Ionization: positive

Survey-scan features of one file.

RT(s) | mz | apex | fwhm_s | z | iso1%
956 | 500.522 | 1.1e1 | 5 | - | -
957 | 565.565 | 2.9e1 | 5 | - | -
957 | 586.542 | 1.7e1 | 8 | - | -
957 | 686.668 | 1.4e1 | 4 | - | -
957 | 182.965 | 3.7e1 | 10 | - | -
957 | 536.528 | 3.1e1 | 4 | - | -
957 | 560.524 | 2.4e1 | 6 | - | -
957 | 117.962 | 5.1e0 | 4 | - | -
958 | 588.557 | 3.0e1 | 10 | - | -
958 | 567.566 | 2.9e1 | 5 | - | -
958 | 603.559 | 2.6e1 | 6 | - | -
958 | 704.707 | 1.9e1 | 5 | - | -
958 | 507.475 | 1.3e1 | 6 | - | -
959 | 646.630 | 2.9e1 | 3 | - | -
959 | 112.520 | 2.6e1 | 13 | - | -
959 | 621.626 | 2.3e1 | 4 | - | -
959 | 528.539 | 1.4e1 | 5 | - | -
959 | 101.010 | 1.3e1 | 4 | - | -
959 | 582.599 | 3.6e1 | 11 | - | -
959 | 140.996 | 3.6e1 | 6 | - | -
959 | 581.587 | 2.7e1 | 6 | - | -
959 | 510.513 | 2.6e1 | 13 | - | -
959 | 644.625 | 2.5e1 | 7 | - | -
959 | 589.552 | 2.2e1 | 4 | - | -
960 | 648.630 | 3.3e1 | 4 | - | -
960 | 649.653 | 2.9e1 | 6 | - | -
960 | 602.580 | 2.6e1 | 6 | - | -
960 | 526.544 | 2.5e1 | 5 | - | -
960 | 512.505 | 2.4e1 | 6 | - | -
960 | 672.639 | 2.1e1 | 2 | - | -
960 | 632.604 | 2.9e1 | 4 | - | -
960 | 596.606 | 2.9e1 | 10 | - | -
960 | 609.615 | 2.8e1 | 5 | - | -
960 | 250.176 | 1.0e1 | 6 | - | -
960 | 171.145 | 6.1e0 | 4 | - | -
960 | 503.421 | 4.1e0 | 8 | - | -
961 | 619.602 | 2.3e1 | 6 | - | -
961 | 653.574 | 1.1e1 | 5 | - | -
961 | 470.479 | 1.0e1 | 4 | - | -
961 | 588.543 | 3.0e1 | 4 | - | -
961 | 593.579 | 2.9e1 | 8 | - | -
961 | 660.642 | 2.5e1 | 5 | - | -
961 | 572.515 | 1.7e1 | 6 | - | -
961 | 138.978 | 9.1e0 | 6 | - | -
962 | 522.515 | 2.8e1 | 4 | - | -
962 | 540.555 | 3.0e1 | 11 | - | -
962 | 141.001 | 3.0e1 | 8 | - | -
962 | 670.626 | 2.4e1 | 5 | - | -
962 | 615.556 | 1.8e1 | 5 | - | -
962 | 490.445 | 6.3e0 | 3 | - | -
963 | 638.661 | 2.6e1 | 6 | - | -
963 | 534.519 | 2.3e1 | 3 | - | -
963 | 186.987 | 1.9e1 | 3 | - | -
963 | 215.129 | 1.2e1 | 4 | - | -
963 | 170.102 | 1.2e1 | 3 | - | -
963 | 136.026 | 1.1e1 | 4 | - | -
963 | 512.525 | 2.3e1 | 4 | - | -
963 | 630.616 | 2.0e1 | 5 | - | -
963 | 601.564 | 1.7e1 | 5 | - | -
963 | 228.201 | 9.1e0 | 9 | - | -
963 | 511.525 | 8.1e0 | 7 | - | -
963 | 101.967 | 7.1e0 | 5 | - | -
964 | 664.648 | 2.8e1 | 4 | - | -
964 | 520.484 | 2.4e1 | 10 | - | -
964 | 591.575 | 2.2e1 | 6 | - | -
964 | 728.700 | 1.4e1 | 4 | - | -
964 | 715.698 | 9.5e0 | 5 | - | -
965 | 576.551 | 3.6e1 | 4 | - | -
965 | 563.531 | 2.3e1 | 6 | - | -
965 | 709.685 | 1.3e1 | 6 | - | -
965 | 105.955 | 1.0e1 | 4 | - | -
965 | 540.547 | 3.2e1 | 5 | - | -
965 | 595.599 | 2.6e1 | 4 | - | -
965 | 706.702 | 1.4e1 | 2 | - | -
965 | 171.152 | 1.1e1 | 7 | - | -
966 | 660.633 | 3.0e1 | 5 | - | -
966 | 569.587 | 1.6e1 | 11 | - | -
966 | 100.960 | 7.1e0 | 8 | - | -
967 | 604.564 | 3.3e1 | 5 | - | -
967 | 551.542 | 2.6e1 | 6 | - | -
967 | 680.690 | 2.0e1 | 5 | - | -
967 | 714.683 | 1.8e1 | 2 | - | -
967 | 541.564 | 1.3e1 | 5 | - | -
967 | 165.996 | 1.0e1 | 5 | - | -
967 | 764.728 | 8.1e0 | 4 | - | -
967 | 243.887 | 3.3e1 | 10 | - | -
967 | 702.696 | 1.8e1 | 5 | - | -
967 | 185.116 | 8.1e0 | 6 | - | -
968 | 182.191 | 2.4e1 | 10 | - | -
968 | 522.505 | 2.4e1 | 5 | - | -
968 | 744.730 | 1.5e1 | 4 | - | -
968 | 927.243 | 1.3e1 | 6 | - | -
968 | 630.595 | 3.4e1 | 11 | - | -
968 | 617.584 | 2.6e1 | 4 | - | -
968 | 736.708 | 1.4e1 | 4 | - | -
968 | 110.018 | 1.1e1 | 6 | - | -
969 | 602.562 | 2.6e1 | 3 | - | -
969 | 591.564 | 1.9e1 | 5 | - | -
969 | 671.616 | 1.8e1 | 6 | - | -
969 | 613.521 | 1.4e1 | 5 | - | -
969 | 732.723 | 1.2e1 | 4 | - | -
969 | 115.967 | 8.1e0 | 3 | - | -
969 | 479.428 | 6.1e0 | 6 | - | -
969 | 666.689 | 3.4e1 | 3 | - | -
969 | 638.667 | 2.8e1 | 4 | - | -
969 | 574.536 | 2.7e1 | 6 | - | -
969 | 561.506 | 1.6e1 | 4 | - | -
970 | 646.627 | 2.9e1 | 7 | - | -
970 | 644.621 | 2.9e1 | 3 | - | -
970 | 674.653 | 2.7e1 | 4 | - | -
970 | 413.278 | 2.1e1 | 6 | - | -
970 | 535.509 | 2.0e1 | 9 | - | -
970 | 141.988 | 1.9e1 | 5 | - | -
970 | 140.995 | 1.8e1 | 3 | - | -
970 | 724.681 | 1.0e1 | 7 | - | -
970 | 138.977 | 9.1e0 | 4 | - | -
970 | 690.662 | 2.5e1 | 5 | - | -
971 | 636.645 | 3.6e1 | 5 | - | -
971 | 103.959 | 2.7e1 | 21 | - | -
971 | 676.675 | 2.6e1 | 6 | - | -
971 | 310.307 | 2.5e1 | 3 | - | -
971 | 647.637 | 2.5e1 | 5 | - | -
971 | 601.531 | 2.2e1 | 5 | - | -
971 | 572.537 | 2.0e1 | 5 | - | -
971 | 215.136 | 1.4e1 | 4 | - | -
971 | 669.610 | 1.4e1 | 3 | - | -
971 | 681.706 | 1.2e1 | 4 | - | -
971 | 722.729 | 9.3e0 | 4 | - | -
971 | 562.528 | 2.9e1 | 7 | - | -
971 | 498.508 | 2.3e1 | 7 | - | -
972 | 674.667 | 2.8e1 | 6 | - | -
972 | 688.665 | 2.6e1 | 4 | - | -
972 | 617.578 | 2.5e1 | 6 | - | -
972 | 575.536 | 2.3e1 | 4 | - | -
972 | 547.501 | 1.4e1 | 12 | - | -
972 | 687.618 | 1.1e1 | 5 | - | -
972 | 355.290 | 9.1e0 | 5 | - | -
972 | 742.720 | 9.0e0 | 4 | - | -
972 | 678.677 | 2.8e1 | 6 | - | -
972 | 702.696 | 1.7e1 | 4 | - | -
972 | 558.491 | 1.4e1 | 4 | - | -
972 | 738.707 | 9.1e0 | 3 | - | -
973 | 608.611 | 3.7e1 | 6 | - | -
973 | 603.565 | 3.0e1 | 5 | - | -
973 | 536.520 | 2.6e1 | 10 | - | -
973 | 591.558 | 2.2e1 | 4 | - | -
973 | 115.963 | 7.1e0 | 4 | - | -
973 | 618.603 | 3.2e1 | 6 | - | -
973 | 579.573 | 3.1e1 | 6 | - | -
973 | 673.636 | 2.6e1 | 4 | - | -
973 | 633.620 | 2.6e1 | 6 | - | -
974 | 619.592 | 3.4e1 | 7 | - | -
974 | 524.523 | 3.1e1 | 8 | - | -
974 | 635.640 | 2.6e1 | 6 | - | -
974 | 540.549 | 2.6e1 | 8 | - | -
974 | 506.471 | 1.3e1 | 9 | - | -
974 | 149.027 | 1.2e1 | 4 | - | -
974 | 472.508 | 7.1e0 | 3 | - | -
974 | 634.630 | 3.5e1 | 3 | - | -
974 | 582.604 | 3.0e1 | 4 | - | -
974 | 542.553 | 1.7e1 | 4 | - | -
975 | 648.641 | 3.2e1 | 12 | - | -
975 | 602.562 | 2.6e1 | 6 | - | -
975 | 672.642 | 2.3e1 | 9 | - | -
975 | 677.654 | 1.9e1 | 4 | - | -
975 | 284.292 | 1.1e1 | 4 | - | -
975 | 646.640 | 3.0e1 | 5 | - | -
975 | 243.885 | 2.6e1 | 6 | - | -
975 | 186.983 | 1.6e1 | 5 | - | -
975 | 496.485 | 1.6e1 | 8 | - | -
976 | 581.584 | 3.0e1 | 7 | - | -
976 | 588.559 | 3.0e1 | 8 | - | -
976 | 182.188 | 2.5e1 | 8 | - | -
976 | 498.499 | 1.6e1 | 9 | - | -
976 | 734.730 | 1.3e1 | 3 | - | -
976 | 653.658 | 1.2e1 | 6 | - | -
976 | 101.008 | 1.1e1 | 4 | - | -
976 | 141.958 | 9.5e0 | 6 | - | -
976 | 662.643 | 3.5e1 | 5 | - | -
976 | 556.453 | 9.1e0 | 5 | - | -
976 | 101.505 | 9.1e0 | 5 | - | -
977 | 140.997 | 3.0e1 | 5 | - | -
977 | 548.522 | 2.8e1 | 6 | - | -
977 | 569.594 | 2.2e1 | 3 | - | -
977 | 709.676 | 1.1e1 | 5 | - | -
977 | 636.641 | 3.7e1 | 5 | - | -
977 | 604.593 | 3.2e1 | 4 | - | -
977 | 336.330 | 2.0e1 | 5 | - | -
977 | 679.692 | 1.6e1 | 5 | - | -
977 | 673.625 | 1.5e1 | 6 | - | -
977 | 215.134 | 1.2e1 | 3 | - | -
978 | 102.129 | 3.4e1 | 22 | - | -
978 | 577.544 | 2.3e1 | 8 | - | -
978 | 670.616 | 1.7e1 | 5 | - | -
978 | 112.517 | 1.5e1 | 7 | - | -
978 | 129.987 | 7.1e0 | 5 | - | -
978 | 674.655 | 2.4e1 | 5 | - | -
978 | 586.524 | 1.6e1 | 4 | - | -
978 | 391.296 | 1.6e1 | 5 | - | -
978 | 571.467 | 1.2e1 | 4 | - | -
978 | 170.097 | 1.1e1 | 5 | - | -
978 | 728.704 | 1.1e1 | 5 | - | -
978 | 703.649 | 9.1e0 | 5 | - | -
978 | 236.180 | 6.9e0 | 4 | - | -
979 | 111.520 | 2.5e1 | 5 | - | -
979 | 510.499 | 2.4e1 | 10 | - | -
979 | 659.621 | 2.0e1 | 5 | - | -
979 | 690.681 | 2.0e1 | 4 | - | -
979 | 184.989 | 3.1e1 | 12 | - | -
979 | 609.617 | 2.9e1 | 10 | - | -
979 | 645.605 | 1.9e1 | 5 | - | -
979 | 684.632 | 1.8e1 | 9 | - | -
979 | 575.548 | 1.8e1 | 3 | - | -
980 | 562.536 | 3.1e1 | 9 | - | -
980 | 384.352 | 9.1e0 | 4 | - | -
980 | 619.587 | 3.1e1 | 4 | - | -
980 | 537.520 | 2.1e1 | 4 | - | -
980 | 631.598 | 2.1e1 | 5 | - | -
980 | 716.185 | 8.1e0 | 3 | - | -
980 | 725.676 | 8.1e0 | 5 | - | -
980 | 623.502 | 7.1e0 | 3 | - | -
981 | 273.169 | 2.3e1 | 4 | - | -
981 | 651.653 | 1.7e1 | 2 | - | -
981 | 688.672 | 1.7e1 | 7 | - | -
981 | 525.523 | 1.6e1 | 9 | - | -
981 | 105.953 | 1.1e1 | 4 | - | -
981 | 632.618 | 3.0e1 | 10 | - | -
981 | 551.522 | 2.5e1 | 4 | - | -
981 | 658.617 | 2.3e1 | 4 | - | -
981 | 623.615 | 2.3e1 | 5 | - | -
981 | 546.487 | 2.0e1 | 4 | - | -
981 | 453.800 | 1.3e1 | 5 | - | -
982 | 605.572 | 2.8e1 | 4 | - | -
982 | 103.960 | 2.8e1 | 6 | - | -
982 | 105.958 | 1.8e1 | 10 | - | -
982 | 301.168 | 1.1e1 | 6 | - | -
982 | 634.627 | 3.2e1 | 5 | - | -
982 | 677.671 | 2.0e1 | 6 | - | -
982 | 145.958 | 1.6e1 | 14 | - | -
982 | 310.326 | 1.0e1 | 3 | - | -
983 | 575.532 | 2.7e1 | 5 | - | -
983 | 662.662 | 2.9e1 | 4 | - | -
984 | 630.599 | 2.8e1 | 7 | - | -
984 | 520.483 | 1.4e1 | 5 | - | -
984 | 102.075 | 1.4e1 | 4 | - | -
984 | 336.332 | 1.1e1 | 4 | - | -
984 | 754.724 | 1.0e1 | 4 | - | -
984 | 722.748 | 7.1e0 | 5 | - | -
984 | 596.602 | 3.3e1 | 6 | - | -
984 | 590.560 | 3.0e1 | 9 | - | -
984 | 589.544 | 2.6e1 | 4 | - | -
984 | 616.583 | 2.6e1 | 6 | - | -
984 | 591.551 | 2.4e1 | 8 | - | -
984 | 140.997 | 1.9e1 | 11 | - | -
984 | 718.690 | 1.7e1 | 6 | - | -
984 | 142.096 | 8.1e0 | 7 | - | -
985 | 590.571 | 3.5e1 | 7 | - | -
985 | 568.587 | 3.0e1 | 3 | - | -
985 | 538.542 | 2.8e1 | 5 | - | -
985 | 614.543 | 2.2e1 | 4 | - | -
985 | 683.639 | 1.4e1 | 4 | - | -
985 | 615.163 | 1.3e1 | 4 | - | -
985 | 184.986 | 3.1e1 | 8 | - | -
985 | 617.582 | 2.3e1 | 5 | - | -
985 | 535.501 | 1.9e1 | 5 | - | -
985 | 562.524 | 1.8e1 | 5 | - | -
985 | 654.624 | 1.6e1 | 6 | - | -
985 | 708.710 | 1.4e1 | 5 | - | -
985 | 223.991 | 1.3e1 | 6 | - | -
986 | 550.533 | 3.3e1 | 5 | - | -
986 | 625.561 | 1.3e1 | 6 | - | -
986 | 124.087 | 7.4e0 | 4 | - | -
986 | 604.586 | 3.2e1 | 5 | - | -
986 | 552.558 | 3.1e1 | 4 | - | -
986 | 243.889 | 1.9e1 | 4 | - | -
986 | 734.745 | 1.1e1 | 3 | - | -
986 | 129.992 | 6.1e0 | 9 | - | -
987 | 662.641 | 3.2e1 | 4 | - | -
987 | 143.959 | 2.6e1 | 5 | - | -
987 | 619.606 | 2.5e1 | 2 | - | -
987 | 710.684 | 1.5e1 | 3 | - | -
987 | 526.540 | 1.5e1 | 4 | - | -
987 | 774.803 | 7.1e0 | 4 | - | -
987 | 776.727 | 4.1e0 | 3 | - | -
987 | 612.191 | 3.6e1 | 10 | - | -
987 | 537.506 | 1.8e1 | 5 | - | -
987 | 671.612 | 1.3e1 | 3 | - | -
987 | 626.207 | 1.0e1 | 9 | - | -
987 | 543.440 | 8.1e0 | 4 | - | -
988 | 637.646 | 2.5e1 | 8 | - | -
988 | 579.555 | 2.3e1 | 4 | - | -
988 | 217.113 | 1.9e1 | 7 | - | -
988 | 573.509 | 1.9e1 | 5 | - | -
988 | 582.580 | 3.5e1 | 3 | - | -
988 | 647.621 | 2.5e1 | 8 | - | -
988 | 534.500 | 1.7e1 | 4 | - | -
988 | 691.667 | 1.7e1 | 5 | - | -
988 | 453.785 | 1.2e1 | 3 | - | -
988 | 142.101 | 8.1e0 | 6 | - | -
989 | 182.190 | 2.5e1 | 3 | - | -
989 | 658.628 | 2.1e1 | 7 | - | -
989 | 548.510 | 1.9e1 | 5 | - | -
989 | 569.588 | 1.8e1 | 3 | - | -
989 | 545.497 | 1.2e1 | 3 | - | -
989 | 623.502 | 1.0e1 | 4 | - | -
989 | 102.070 | 9.1e0 | 5 | - | -
989 | 533.448 | 8.7e0 | 6 | - | -
989 | 578.568 | 3.2e1 | 6 | - | -
989 | 550.541 | 2.9e1 | 5 | - | -
989 | 655.601 | 2.0e1 | 7 | - | -
989 | 223.996 | 9.1e0 | 3 | - | -
990 | 538.535 | 2.6e1 | 8 | - | -
990 | 635.640 | 2.9e1 | 5 | - | -
990 | 660.641 | 2.4e1 | 5 | - | -
990 | 522.504 | 2.2e1 | 11 | - | -
990 | 674.654 | 2.1e1 | 5 | - | -
990 | 534.513 | 2.1e1 | 4 | - | -
990 | 100.512 | 1.8e1 | 4 | - | -
990 | 551.527 | 1.7e1 | 4 | - | -
990 | 129.987 | 1.1e1 | 4 | - | -
990 | 112.112 | 8.1e0 | 5 | - | -
991 | 607.597 | 2.8e1 | 7 | - | -
991 | 589.560 | 1.8e1 | 4 | - | -
991 | 124.092 | 1.6e1 | 7 | - | -
991 | 707.671 | 1.1e1 | 4 | - | -
991 | 186.982 | 1.1e1 | 3 | - | -
991 | 758.708 | 8.1e0 | 5 | - | -
991 | 582.591 | 3.3e1 | 5 | - | -
991 | 588.546 | 2.8e1 | 2 | - | -
991 | 678.692 | 2.5e1 | 5 | - | -
991 | 535.489 | 1.7e1 | 4 | - | -
991 | 663.670 | 1.6e1 | 3 | - | -
991 | 112.089 | 1.3e1 | 5 | - | -
991 | 147.933 | 1.0e1 | 4 | - | -
992 | 593.571 | 2.4e1 | 4 | - | -
992 | 591.570 | 2.3e1 | 5 | - | -
992 | 182.195 | 2.0e1 | 5 | - | -
992 | 324.326 | 1.6e1 | 2 | - | -
992 | 716.693 | 1.4e1 | 3 | - | -
992 | 100.506 | 1.4e1 | 7 | - | -
992 | 545.478 | 1.3e1 | 4 | - | -
992 | 566.566 | 3.5e1 | 8 | - | -
992 | 555.428 | 1.1e1 | 4 | - | -
993 | 560.523 | 1.9e1 | 4 | - | -
993 | 585.493 | 1.1e1 | 4 | - | -
993 | 645.585 | 3.2e1 | 5 | - | -
993 | 738.689 | 1.3e1 | 5 | - | -
993 | 105.956 | 1.2e1 | 8 | - | -
993 | 612.177 | 1.1e1 | 4 | - | -
993 | 527.529 | 1.1e1 | 4 | - | -
993 | 711.656 | 1.0e1 | 3 | - | -
994 | 182.190 | 2.9e1 | 4 | - | -
994 | 139.993 | 2.5e1 | 7 | - | -
994 | 674.668 | 2.0e1 | 5 | - | -
994 | 413.263 | 1.8e1 | 4 | - | -
994 | 559.506 | 1.6e1 | 5 | - | -
994 | 626.669 | 1.0e1 | 5 | - | -
994 | 799.672 | 5.1e0 | 5 | - | -
994 | 199.187 | 4.1e0 | 4 | - | -
994 | 552.555 | 2.9e1 | 5 | - | -
994 | 524.509 | 2.1e1 | 4 | - | -
994 | 685.628 | 1.5e1 | 10 | - | -
995 | 631.581 | 2.5e1 | 6 | - | -
995 | 638.666 | 2.4e1 | 5 | - | -
995 | 696.661 | 1.9e1 | 4 | - | -
995 | 443.334 | 1.4e1 | 7 | - | -
995 | 506.467 | 9.5e0 | 4 | - | -
995 | 645.600 | 1.5e1 | 5 | - | -
995 | 229.149 | 1.2e1 | 10 | - | -
996 | 338.344 | 3.4e1 | 3 | - | -
996 | 562.532 | 2.9e1 | 8 | - | -
996 | 621.611 | 2.8e1 | 5 | - | -
996 | 646.628 | 2.6e1 | 5 | - | -
996 | 102.082 | 2.4e1 | 3 | - | -
996 | 628.588 | 2.0e1 | 4 | - | -
996 | 215.130 | 1.7e1 | 4 | - | -
996 | 534.522 | 1.6e1 | 3 | - | -
996 | 620.611 | 3.4e1 | 4 | - | -
996 | 622.617 | 2.7e1 | 5 | - | -
996 | 184.991 | 2.3e1 | 11 | - | -
996 | 548.521 | 2.0e1 | 5 | - | -
996 | 532.470 | 1.4e1 | 3 | - | -
996 | 136.026 | 1.2e1 | 10 | - | -
996 | 519.471 | 1.1e1 | 5 | - | -
996 | 765.733 | 1.0e1 | 4 | - | -
996 | 726.732 | 8.1e0 | 3 | - | -
997 | 607.594 | 3.1e1 | 5 | - | -
997 | 100.511 | 1.4e1 | 3 | - | -
997 | 681.639 | 1.2e1 | 9 | - | -
997 | 597.492 | 1.1e1 | 5 | - | -
997 | 145.953 | 6.1e0 | 3 | - | -
997 | 618.600 | 3.1e1 | 7 | - | -
997 | 636.651 | 2.7e1 | 3 | - | -
997 | 630.593 | 2.2e1 | 4 | - | -
998 | 706.720 | 1.8e1 | 5 | - | -
998 | 600.534 | 1.6e1 | 7 | - | -
998 | 482.401 | 7.8e0 | 5 | - | -
998 | 477.416 | 6.2e0 | 4 | - | -
999 | 634.627 | 3.1e1 | 5 | - | -
999 | 112.112 | 1.0e1 | 4 | - | -
